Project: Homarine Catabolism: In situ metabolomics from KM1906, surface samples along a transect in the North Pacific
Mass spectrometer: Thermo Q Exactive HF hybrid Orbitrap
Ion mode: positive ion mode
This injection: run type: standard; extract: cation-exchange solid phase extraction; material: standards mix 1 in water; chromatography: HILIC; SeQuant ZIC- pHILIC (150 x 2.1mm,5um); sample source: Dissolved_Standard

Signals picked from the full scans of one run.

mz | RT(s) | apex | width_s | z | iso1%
114.067 | 660 | 6.6e5 | 17 | - | -
75.056 | 660 | 3.2e5 | 66 | - | -
229.088 | 661 | 4.9e5 | 13 | 2 | 24
131.053 | 661 | 4.8e5 | 25 | - | -
230.096 | 662 | 1.3e7 | 17 | 1 | 10
133.074 | 662 | 9.8e5 | 15 | - | -
481.167 | 662 | 2.6e5 | 11 | - | -
186.106 | 663 | 1.3e6 | 17 | 1 | 7
245.107 | 663 | 6.1e5 | 22 | - | -
127.033 | 663 | 2.2e5 | 17 | - | -
423.056 | 663 | 2.0e5 | 15 | - | -
60.058 | 664 | 1.4e5 | 9 | - | -
83.061 | 665 | 9.0e5 | 23 | - | -
296.066 | 665 | 2.2e5 | 12 | - | -
487.199 | 665 | 1.4e5 | 11 | - | -
280.092 | 666 | 3.4e6 | 15 | 1 | 8
104.107 | 666 | 1.1e6 | 12 | 1 | 7
264.118 | 666 | 9.8e5 | 15 | 1 | 8
367.060 | 666 | 4.7e5 | 18 | - | -
284.107 | 666 | 2.0e5 | 13 | - | -
459.185 | 666 | 1.6e5 | 11 | - | -
198.124 | 666 | 1.4e5 | 16 | - | -
258.110 | 667 | 4.5e7 | 14 | 1 | 9
336.088 | 667 | 5.5e5 | 15 | 1 | 9
362.084 | 667 | 3.2e5 | 13 | - | -
345.078 | 668 | 5.1e6 | 20 | 1 | 14
122.072 | 668 | 2.3e5 | 16 | - | -
184.074 | 668 | 1.4e5 | 14 | - | -
83.061 | 668 | 8.1e5 | 16 | - | -
104.108 | 669 | 9.1e5 | 5 | - | -
106.050 | 669 | 6.7e5 | 10 | - | -
191.015 | 673 | 1.5e5 | 19 | - | -
164.054 | 673 | 1.3e5 | 16 | - | -
117.045 | 674 | 3.2e5 | 13 | - | -
94.029 | 675 | 7.1e5 | 18 | - | -
122.024 | 675 | 1.9e5 | 18 | - | -
168.029 | 676 | 2.1e7 | 18 | 1 | 7
163.050 | 676 | 1.3e6 | 20 | - | -
112.040 | 676 | 3.3e5 | 20 | - | -
140.034 | 676 | 2.7e5 | 17 | - | -
190.011 | 677 | 1.9e6 | 15 | - | -
124.087 | 677 | 4.3e5 | 93 | - | -
213.087 | 677 | 3.1e5 | 20 | - | -
135.055 | 677 | 2.1e5 | 17 | - | -
107.061 | 677 | 1.9e5 | 21 | - | -
357.070 | 680 | 2.8e5 | 24 | - | -
111.075 | 681 | 1.3e5 | 100 | - | -
62.061 | 682 | 1.0e6 | 24 | 1 | 5
156.077 | 683 | 6.4e6 | 117 | 1 | 7
355.074 | 683 | 3.3e6 | 25 | 1 | 11
106.050 | 683 | 1.8e6 | 17 | 1 | 4
377.056 | 683 | 1.6e6 | 22 | 1 | 12
361.083 | 684 | 3.3e5 | 20 | - | -
219.048 | 684 | 1.5e5 | 47 | - | -
196.079 | 685 | 7.5e5 | 14 | 1 | 9
228.027 | 685 | 1.6e5 | 16 | - | -
190.071 | 686 | 8.4e6 | 17 | 1 | 8
212.053 | 686 | 5.5e6 | 15 | 1 | 8
379.052 | 686 | 1.6e5 | 23 | - | -
385.143 | 686 | 1.5e5 | 12 | - | -
172.061 | 687 | 1.2e6 | 17 | 1 | 7
401.117 | 687 | 2.3e5 | 14 | 1 | 15
235.129 | 687 | 3.9e5 | 17 | 1 | 12
84.045 | 688 | 1.6e6 | 22 | 1 | 6
171.077 | 688 | 2.5e5 | 19 | - | -
102.056 | 689 | 3.4e5 | 25 | - | -
189.124 | 689 | 2.3e5 | 22 | - | -
293.135 | 690 | 1.3e5 | 14 | - | -
60.058 | 692 | 1.3e5 | 5 | - | -
83.061 | 694 | 8.3e5 | 7 | - | -
330.073 | 694 | 5.1e5 | 17 | - | -
95.061 | 694 | 1.8e5 | 105 | - | -
112.062 | 694 | 1.6e5 | 8 | - | -
308.091 | 695 | 3.7e6 | 18 | 1 | 11
68.050 | 695 | 1.8e5 | 16 | - | -
60.065 | 696 | 4.3e5 | 85 | - | -
127.039 | 696 | 1.4e5 | 14 | - | -
80.050 | 697 | 2.6e5 | 22 | - | -
325.113 | 697 | 2.0e5 | 16 | - | -
97.029 | 697 | 1.3e5 | 17 | - | -
69.034 | 697 | 8.2e5 | 16 | 1 | 6
104.071 | 698 | 2.7e7 | 18 | 1 | 4
87.045 | 698 | 4.7e6 | 17 | 1 | 5
365.106 | 698 | 3.5e6 | 17 | 1 | 14
360.150 | 698 | 2.0e6 | 16 | 1 | 13
128.071 | 698 | 1.8e5 | 19 | - | -
86.061 | 699 | 5.0e6 | 18 | 1 | 5
349.132 | 699 | 3.8e5 | 18 | - | -
169.047 | 699 | 1.8e5 | 16 | - | -
145.050 | 699 | 1.5e5 | 15 | - | -
148.061 | 700 | 5.5e6 | 20 | 1 | 5
354.052 | 700 | 1.7e5 | 19 | - | -
212.008 | 700 | 1.4e5 | 19 | - | -
532.143 | 700 | 1.3e5 | 11 | - | -
381.080 | 701 | 1.3e5 | 14 | - | -
168.044 | 702 | 5.7e6 | 16 | - | -
425.045 | 702 | 5.9e5 | 23 | - | -
190.026 | 703 | 5.8e5 | 19 | - | -
170.040 | 703 | 2.4e5 | 17 | - | -
60.058 | 703 | 1.3e5 | 11 | - | -
